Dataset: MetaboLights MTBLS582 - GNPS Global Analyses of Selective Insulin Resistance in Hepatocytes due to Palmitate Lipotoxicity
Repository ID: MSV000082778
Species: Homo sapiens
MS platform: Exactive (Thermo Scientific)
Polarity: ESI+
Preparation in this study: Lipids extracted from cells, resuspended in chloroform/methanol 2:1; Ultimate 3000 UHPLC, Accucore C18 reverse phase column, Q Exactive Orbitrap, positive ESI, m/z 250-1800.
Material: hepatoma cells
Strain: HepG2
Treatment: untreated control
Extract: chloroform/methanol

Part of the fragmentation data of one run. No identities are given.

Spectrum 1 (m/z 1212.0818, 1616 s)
76.877 42
97.104 44
262.139 43
309.107 42
467.936 44
611.545 56
629.557 785
780.163 47
911.807 223
1212.080 999

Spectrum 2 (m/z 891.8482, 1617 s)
307.311 425
308.295 999
309.296 12
309.326 111
310.310 294
325.321 376
327.338 138
589.567 177
591.585 72
688.907 12

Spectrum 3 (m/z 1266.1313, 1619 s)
97.101 43
105.070 148
117.070 39
131.085 104
187.147 39
355.299 142
384.325 999
401.353 379
665.596 186
750.489 35

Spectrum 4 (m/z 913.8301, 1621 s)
90.978 12
158.964 11
226.951 23
317.394 9
357.060 10
398.283 14
613.564 340
615.833 11
629.558 665
913.829 999

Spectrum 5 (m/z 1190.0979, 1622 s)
98.968 57
103.951 45
107.096 52
307.310 500
308.294 999
325.322 411
344.942 53
589.566 534

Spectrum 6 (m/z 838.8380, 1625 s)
90.977 167
158.964 278
226.951 999
277.767 17
294.938 60
362.926 197
365.760 19
430.914 64
677.893 17
755.471 19

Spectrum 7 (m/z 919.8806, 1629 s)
90.977 39
307.311 538
308.295 999
325.321 439
338.341 36
381.382 39
589.565 181
619.613 36
645.629 32
670.158 31

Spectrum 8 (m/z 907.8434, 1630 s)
90.977 13
158.964 10
226.952 29
307.311 422
308.295 999
325.321 419
571.559 19
589.471 10
589.567 315

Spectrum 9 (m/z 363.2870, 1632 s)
89.060 21
90.977 999
158.964 468
226.951 48
321.240 29
363.286 462

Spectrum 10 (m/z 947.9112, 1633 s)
100.113 557
364.357 262
381.384 999
383.399 325
429.998 42
499.056 36
571.402 41
645.628 426
647.544 46
647.642 333

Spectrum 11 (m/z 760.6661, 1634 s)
80.949 80
90.977 220
158.964 277
184.073 928
216.923 571
226.951 999
352.897 107
384.324 407
401.352 190
665.590 72

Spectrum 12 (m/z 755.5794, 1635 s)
163.174 41
226.951 41
301.142 155
361.991 44
365.301 454
413.265 999
422.110 44
564.981 44

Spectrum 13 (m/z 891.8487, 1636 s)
307.275 19
307.310 356
308.295 999
309.326 97
310.311 300
325.321 375
325.360 14
327.337 102
589.569 142
591.584 88

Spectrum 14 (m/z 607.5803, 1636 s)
81.070 35
83.086 34
95.086 45
307.310 282
308.295 999
309.325 40
310.311 104
324.289 78
325.321 283
589.565 58

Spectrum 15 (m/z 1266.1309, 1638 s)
92.112 46
105.070 173
117.070 45
131.085 60
355.299 148
384.326 999
401.352 546
453.360 45
626.406 48
665.599 238

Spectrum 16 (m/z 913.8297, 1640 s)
90.977 10
216.922 13
226.953 10
565.564 10
613.564 232
613.968 12
619.400 9
629.469 13
629.558 487
913.830 999

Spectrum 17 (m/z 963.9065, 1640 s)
83.086 16
100.112 341
117.139 32
133.024 12
364.357 233
381.384 999
645.628 699
662.539 73
663.542 85
880.797 16

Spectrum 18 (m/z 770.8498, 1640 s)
90.977 209
158.964 336
184.073 15
226.951 999
294.939 25
347.232 13
362.926 126
414.270 15
494.124 14
581.696 15

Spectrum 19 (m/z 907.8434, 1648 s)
226.951 34
307.310 431
308.295 999
325.321 396
589.566 295

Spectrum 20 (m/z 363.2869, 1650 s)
90.977 999
91.001 10
158.964 444
226.951 47
321.240 47
363.287 550

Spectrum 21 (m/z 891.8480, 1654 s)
226.950 16
307.311 438
308.295 999
309.326 119
310.310 346
325.321 415
327.337 108
521.616 15
589.565 167
591.580 91

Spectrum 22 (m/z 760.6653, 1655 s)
90.977 201
158.964 359
184.073 999
216.923 741
226.952 845
299.062 115
300.059 96
352.896 200
384.327 292
401.350 195

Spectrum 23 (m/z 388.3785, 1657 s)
89.060 610
105.070 35
116.968 999
133.086 443
152.988 43
177.112 44
195.036 583
237.872 38
252.921 40

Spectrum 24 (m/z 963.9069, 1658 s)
100.113 335
117.139 25
226.951 18
348.900 16
364.357 181
381.384 999
567.794 16
645.629 682
662.539 69
663.546 70

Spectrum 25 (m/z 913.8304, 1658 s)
119.848 10
211.845 11
259.863 11
387.771 13
451.476 12
594.138 12
613.562 283
629.559 462
913.830 999

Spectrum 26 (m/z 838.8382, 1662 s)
90.977 141
125.962 16
158.964 216
179.879 15
226.873 17
226.951 999
294.939 33
362.926 216
430.916 35
603.518 17

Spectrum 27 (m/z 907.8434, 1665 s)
226.952 37
307.310 435
308.294 999
325.321 436
325.360 12
589.566 297

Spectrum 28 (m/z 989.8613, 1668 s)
79.041 13
572.692 15
638.498 15
689.596 395
705.590 546
707.848 18
787.952 16
917.324 15
989.861 999

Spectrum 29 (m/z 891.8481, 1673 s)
307.311 377
308.294 999
309.326 85
310.310 294
325.322 333
327.338 128
342.240 16
398.897 15
589.568 125
591.583 103

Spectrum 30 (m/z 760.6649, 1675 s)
80.949 74
90.977 256
158.964 411
167.055 76
184.073 999
216.923 542
226.951 929
352.896 94
384.324 376
401.350 208

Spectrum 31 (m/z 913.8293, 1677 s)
202.843 14
251.803 13
613.564 291
621.431 16
629.559 546
649.211 14
657.112 14
696.258 14
783.613 74
913.831 999

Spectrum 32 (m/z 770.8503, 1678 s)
90.977 258
92.111 25
158.964 341
226.951 999
294.938 29
362.926 114
375.900 15
430.910 19
469.525 12
667.105 17

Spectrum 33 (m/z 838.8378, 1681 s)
90.977 165
158.964 235
226.951 999
277.902 16
294.938 72
362.926 220
430.912 71
456.502 15

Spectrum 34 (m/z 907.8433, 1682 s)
226.951 27
307.311 408
308.295 999
325.321 451
589.566 308

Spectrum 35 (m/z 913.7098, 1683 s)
487.378 165
515.372 130
531.367 57
597.485 93
613.562 646
629.558 999
669.508 88
739.588 92
783.609 377
799.606 120

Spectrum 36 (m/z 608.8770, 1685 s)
200.952 494
307.311 285
308.294 999
309.297 192
309.327 236
310.310 855
325.322 262
326.323 59
327.337 263
591.583 68

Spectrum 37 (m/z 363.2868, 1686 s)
89.060 25
90.977 999
158.964 461
226.951 46
321.241 29
363.287 474

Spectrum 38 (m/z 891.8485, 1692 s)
233.126 16
307.310 454
308.295 999
309.326 148
310.310 339
325.284 24
325.321 450
327.336 124
589.569 177
591.580 133

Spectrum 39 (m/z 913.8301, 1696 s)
92.106 14
226.951 22
435.274 15
487.377 20
515.371 20
597.493 16
613.564 329
629.559 532
783.606 54
913.829 999

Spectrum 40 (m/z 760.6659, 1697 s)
80.949 121
90.977 265
105.070 102
158.964 459
184.073 999
216.922 746
226.951 962
352.897 253
384.327 603
401.351 288

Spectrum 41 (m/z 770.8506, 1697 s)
90.977 262
158.964 382
185.881 14
226.951 999
294.939 45
316.386 14
325.093 13
362.926 123
430.912 17
648.532 14

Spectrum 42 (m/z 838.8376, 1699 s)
90.977 123
158.964 269
226.951 999
294.938 62
362.926 248
381.236 15
430.912 86

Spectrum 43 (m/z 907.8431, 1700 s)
226.952 39
307.311 410
308.295 999
325.321 425
571.554 12
589.471 12
589.565 301

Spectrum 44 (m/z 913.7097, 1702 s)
487.377 146
515.374 102
531.369 52
559.396 47
613.564 639
629.559 999
669.509 120
711.554 54
783.611 199
799.606 46

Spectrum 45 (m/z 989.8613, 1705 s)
90.066 13
126.154 14
130.127 14
204.851 13
237.897 17
257.719 13
689.478 28
689.592 332
705.587 463
989.860 999

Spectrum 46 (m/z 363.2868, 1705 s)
89.060 24
90.977 999
149.023 11
158.964 415
226.951 43
321.238 41
363.287 519

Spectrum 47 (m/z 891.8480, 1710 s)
92.105 19
158.965 21
307.311 376
308.295 999
309.326 103
310.310 279
325.321 373
327.336 108
589.565 115
591.581 125

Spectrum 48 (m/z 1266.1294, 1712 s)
105.070 91
131.085 72
355.298 108
384.325 999
401.353 550
665.599 197
934.403 60
949.835 64
1151.138 62
1257.023 64

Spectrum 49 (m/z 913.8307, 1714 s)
226.952 31
429.272 17
461.288 21
487.374 56
513.293 17
613.563 357
629.559 543
669.512 21
783.610 84
913.829 999

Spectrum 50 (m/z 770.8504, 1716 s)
90.977 252
111.929 11
158.964 383
182.055 18
226.951 999
294.939 15
349.086 14
362.925 96
365.997 14
430.910 21

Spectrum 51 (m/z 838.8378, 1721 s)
90.977 127
92.111 18
141.116 13
150.917 13
158.964 230
226.951 999
294.938 48
362.926 205
377.792 14
430.914 72

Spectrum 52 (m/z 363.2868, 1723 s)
89.060 20
90.977 999
158.964 413
226.951 52
321.240 38
363.287 483

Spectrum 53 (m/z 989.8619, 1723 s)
128.994 17
137.042 21
197.056 16
262.749 15
338.416 16
689.594 420
689.696 20
705.591 546
947.574 19
989.860 999

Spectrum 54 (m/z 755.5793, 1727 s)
176.889 41
227.958 39
251.032 36
301.142 158
365.302 469
413.265 999
563.927 37

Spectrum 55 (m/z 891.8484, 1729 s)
307.311 355
308.295 999
309.325 114
310.310 322
325.322 387
327.336 122
557.477 17
589.568 137
591.581 102
823.099 16

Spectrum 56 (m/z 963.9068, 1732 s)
92.105 19
100.113 371
117.139 32
364.357 236
381.384 999
645.628 919
662.539 69
663.544 78
769.867 20
783.273 22

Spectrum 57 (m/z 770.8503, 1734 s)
90.977 197
92.111 16
158.964 309
226.951 999
294.938 16
309.272 10
362.926 97
430.913 19
576.083 11
744.763 12

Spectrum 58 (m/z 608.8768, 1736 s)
200.952 631
307.311 276
308.294 999
309.297 220
309.327 212
310.310 883
325.322 306
326.328 77
327.337 249
591.587 105

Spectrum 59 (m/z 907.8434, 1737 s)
92.111 11
226.952 36
307.311 403
308.295 999
325.321 419
589.566 330

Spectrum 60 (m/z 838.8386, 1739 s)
90.977 168
92.105 28
112.088 11
158.964 293
226.951 999
294.938 75
362.925 186
384.713 14
430.911 94
782.790 16

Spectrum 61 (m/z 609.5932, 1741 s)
200.952 30
307.310 266
308.294 999
309.326 287
310.310 997
325.321 288
327.337 282
573.577 12
591.582 106

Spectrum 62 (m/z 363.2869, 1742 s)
90.977 999
158.964 453
226.951 43
321.239 39
363.287 497

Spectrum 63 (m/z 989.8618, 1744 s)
104.043 16
459.439 18
474.117 17
492.067 18
656.219 18
689.596 459
689.713 21
705.588 447
829.428 20
989.862 999

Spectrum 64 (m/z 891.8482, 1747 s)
307.311 373
308.294 999
309.327 122
310.310 261
325.321 400
327.336 89
588.948 19
589.564 140
591.582 97
823.675 30

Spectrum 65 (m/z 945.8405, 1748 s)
158.965 37
188.949 36
226.952 136
356.237 48
381.382 42
493.844 38
629.570 73
645.546 229
661.561 616
689.594 999

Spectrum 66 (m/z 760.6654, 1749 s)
80.948 108
90.977 257
91.058 94
158.964 287
184.073 792
216.923 740
226.951 999
352.899 105
384.326 354
401.353 282

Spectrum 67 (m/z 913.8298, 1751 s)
226.951 25
261.171 14
447.651 16
602.229 16
613.564 351
613.657 26
629.559 573
860.148 19
860.829 20
913.829 999

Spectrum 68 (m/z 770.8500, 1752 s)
90.977 238
158.964 383
226.951 999
294.938 14
362.926 109
386.344 14
410.238 16
414.269 16
430.916 18
571.469 14

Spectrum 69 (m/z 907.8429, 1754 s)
158.964 10
226.950 34
307.311 405
308.295 999
325.321 427
589.566 321

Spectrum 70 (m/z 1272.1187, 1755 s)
87.096 35
689.595 824
690.598 999
759.300 44
972.860 203

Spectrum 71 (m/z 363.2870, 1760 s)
89.061 18
90.977 999
91.000 11
158.964 425
226.951 43
321.241 27
363.287 441

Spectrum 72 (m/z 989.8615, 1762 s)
335.217 18
689.595 466
705.589 578
989.859 999

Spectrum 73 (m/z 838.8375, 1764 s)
90.977 146
158.964 273
165.844 15
226.951 999
282.816 14
294.938 29
346.198 17
362.926 243
430.911 56
512.962 15

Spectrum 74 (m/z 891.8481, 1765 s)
92.105 30
307.310 366
308.295 999
309.327 96
310.310 275
325.321 353
327.336 125
589.565 125
591.580 92
823.673 22

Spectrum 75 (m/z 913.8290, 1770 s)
90.978 14
155.184 14
216.922 21
221.922 15
363.932 21
371.405 19
613.563 303
629.558 501
674.351 19
913.833 999

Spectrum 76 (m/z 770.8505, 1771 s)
90.977 237
92.112 22
158.964 358
226.951 999
294.940 21
342.254 11
362.925 110
402.891 11
430.915 20
555.927 16

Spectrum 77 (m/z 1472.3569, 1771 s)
307.312 438
308.294 999
325.321 284
589.567 425
654.958 40
722.573 41
786.885 33
1116.435 40
1189.701 40
1310.487 39

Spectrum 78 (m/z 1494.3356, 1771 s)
158.963 44
281.998 55
611.545 186
629.560 895
749.072 62
911.812 219
1042.248 48
1194.061 78
1494.338 999

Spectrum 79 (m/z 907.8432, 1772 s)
92.105 13
226.952 38
307.311 427
308.295 999
325.321 448
571.557 24
589.566 297

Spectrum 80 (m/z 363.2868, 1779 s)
90.977 999
158.964 444
226.951 38
321.240 32
363.287 416

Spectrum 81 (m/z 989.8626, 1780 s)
126.847 14
198.190 17
301.209 19
689.592 405
705.587 459
776.326 19
830.906 20
989.862 999

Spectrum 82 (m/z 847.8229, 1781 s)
281.294 135
282.278 405
299.306 102
307.310 281
308.294 999
309.325 223
310.310 504
325.321 331
327.335 99
591.580 109

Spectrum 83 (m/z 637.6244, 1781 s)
90.977 218
100.113 547
307.310 220
308.294 909
325.320 309
338.342 999
355.367 963
364.357 224
381.383 675
619.613 619

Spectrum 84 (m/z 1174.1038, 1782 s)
92.104 63
226.952 33
307.310 319
308.259 30
308.295 843
309.326 398
310.310 999
325.321 293
327.336 286
591.581 357

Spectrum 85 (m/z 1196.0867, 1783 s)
78.009 17
226.952 32
447.914 21
461.522 19
542.046 19
613.564 746
702.417 20
895.820 154
1162.054 23
1196.086 999

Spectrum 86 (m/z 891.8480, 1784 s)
307.311 406
308.259 32
308.294 999
309.326 103
310.310 418
325.321 412
327.337 136
526.869 23
589.566 160
591.585 144

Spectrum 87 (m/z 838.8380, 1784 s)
83.086 15
90.977 165
158.964 298
167.102 14
226.951 999
278.967 13
294.939 60
362.926 239
430.914 86
456.397 14

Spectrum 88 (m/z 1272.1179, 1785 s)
90.978 15
226.151 15
687.579 578
689.595 68
772.496 17
848.482 17
867.455 19
971.848 201
987.843 173
1272.117 999

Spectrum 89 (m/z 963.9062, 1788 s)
83.086 20
100.113 378
117.138 34
158.965 19
364.357 221
381.384 999
645.629 882
662.539 76
663.539 83
797.003 19

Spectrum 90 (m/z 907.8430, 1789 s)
158.964 11
226.951 45
307.310 439
308.294 999
325.321 434
589.566 314

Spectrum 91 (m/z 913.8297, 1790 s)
83.977 19
90.977 18
310.307 23
613.563 361
613.641 21
629.559 529
649.673 20
829.879 19
913.832 999

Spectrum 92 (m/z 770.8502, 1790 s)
90.977 230
158.964 347
226.951 999
294.940 36
362.926 111
430.915 19
601.371 12
647.676 13

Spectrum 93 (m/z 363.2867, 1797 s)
89.060 16
90.977 999
158.964 464
226.951 39
321.239 32
363.287 427

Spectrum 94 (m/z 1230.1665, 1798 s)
100.113 321
117.139 37
226.951 40
364.357 231
381.384 999
463.244 37
504.277 34
645.630 849
656.358 38
759.060 31

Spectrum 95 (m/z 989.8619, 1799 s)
92.111 15
148.965 17
211.152 17
353.703 17
689.595 377
705.590 471
989.860 999

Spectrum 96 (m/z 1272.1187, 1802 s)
226.951 15
284.995 15
687.580 128
689.591 22
705.590 659
705.708 23
987.844 105
1272.117 999

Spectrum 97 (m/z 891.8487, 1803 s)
226.952 23
307.311 346
308.259 38
308.294 999
309.326 98
310.310 291
325.321 367
327.336 100
589.566 152
591.584 111

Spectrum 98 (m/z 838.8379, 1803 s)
90.977 130
158.964 243
215.129 11
226.951 999
278.195 13
294.938 47
362.926 200
418.995 14
430.914 56
829.600 15

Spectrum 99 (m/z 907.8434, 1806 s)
226.951 42
307.311 462
308.295 999
325.321 425
589.567 301

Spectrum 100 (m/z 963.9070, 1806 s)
83.086 17
100.113 272
117.139 44
364.357 263
381.383 999
645.629 809
662.543 72
663.547 76
768.931 16
793.331 15

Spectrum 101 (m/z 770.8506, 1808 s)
88.076 20
90.977 192
92.110 13
158.964 364
226.951 999
294.939 48
340.209 11
362.925 98
430.914 21
618.336 12

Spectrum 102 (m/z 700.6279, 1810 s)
87.027 18
89.006 307
105.071 52
115.021 288
143.016 999
161.027 57
384.325 51
385.329 33
401.355 20

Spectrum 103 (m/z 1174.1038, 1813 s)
249.987 16
307.311 451
308.294 999
310.308 17
325.321 365
327.337 17
533.260 17
571.550 17
589.567 324

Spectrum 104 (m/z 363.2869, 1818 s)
89.060 22
90.977 999
158.964 443
226.951 48
321.241 17
363.287 304

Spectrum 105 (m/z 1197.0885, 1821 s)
92.111 29
611.543 20
612.555 63
629.557 328
630.562 357
896.828 26
911.824 52
912.815 108
920.191 18
1197.088 999

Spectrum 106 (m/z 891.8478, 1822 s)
88.076 417
282.278 26
307.311 346
308.295 999
309.327 98
310.311 325
325.321 419
327.336 93
589.569 112
591.583 119

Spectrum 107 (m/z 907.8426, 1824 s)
226.951 34
307.311 404
308.295 999
325.321 433
571.556 10
589.566 284

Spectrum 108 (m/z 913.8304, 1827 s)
78.077 21
395.692 23
416.705 23
427.817 28
613.563 401
629.560 538
913.836 999

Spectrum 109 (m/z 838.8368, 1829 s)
88.076 58
90.977 142
158.964 226
211.129 12
226.951 999
294.940 43
362.926 202
430.916 58
504.015 12
624.389 14

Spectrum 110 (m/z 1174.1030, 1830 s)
307.311 434
308.295 999
310.310 26
325.321 458
394.665 18
422.323 22
589.567 335
598.556 18
605.136 20
869.330 21

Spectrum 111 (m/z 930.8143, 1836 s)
88.054 13
88.076 999
629.559 60
630.562 130
930.827 256

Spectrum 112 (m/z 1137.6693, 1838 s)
90.977 999
158.964 968
226.951 943
575.506 32
579.766 19
597.481 38
829.430 19
836.429 27
865.724 335
914.363 18

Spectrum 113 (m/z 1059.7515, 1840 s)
80.949 435
90.977 147
97.102 25
216.923 113
217.018 721
226.951 71
575.503 176
597.486 268
627.627 24
865.724 999

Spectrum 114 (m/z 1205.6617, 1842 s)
90.977 930
122.948 19
158.964 999
226.951 842
309.912 26
405.393 18
423.121 19
530.010 21
620.425 23
1067.439 21

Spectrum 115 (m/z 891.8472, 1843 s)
88.076 19
307.310 348
308.295 999
309.326 125
310.310 346
325.322 335
327.336 130
589.568 112
591.580 87
713.679 14

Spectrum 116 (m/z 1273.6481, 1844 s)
89.896 24
90.977 347
158.964 520
226.951 999
246.223 22
277.983 25
428.879 27
469.418 28

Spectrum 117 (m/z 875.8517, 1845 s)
116.968 40
195.037 56
307.311 323
308.295 976
309.326 365
310.310 999
325.321 334
327.337 293
381.383 42
591.581 198

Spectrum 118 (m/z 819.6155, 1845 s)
116.968 745
118.123 42
134.978 73
152.989 76
159.015 20
195.036 999
307.310 73
308.294 169
325.321 72
589.565 64
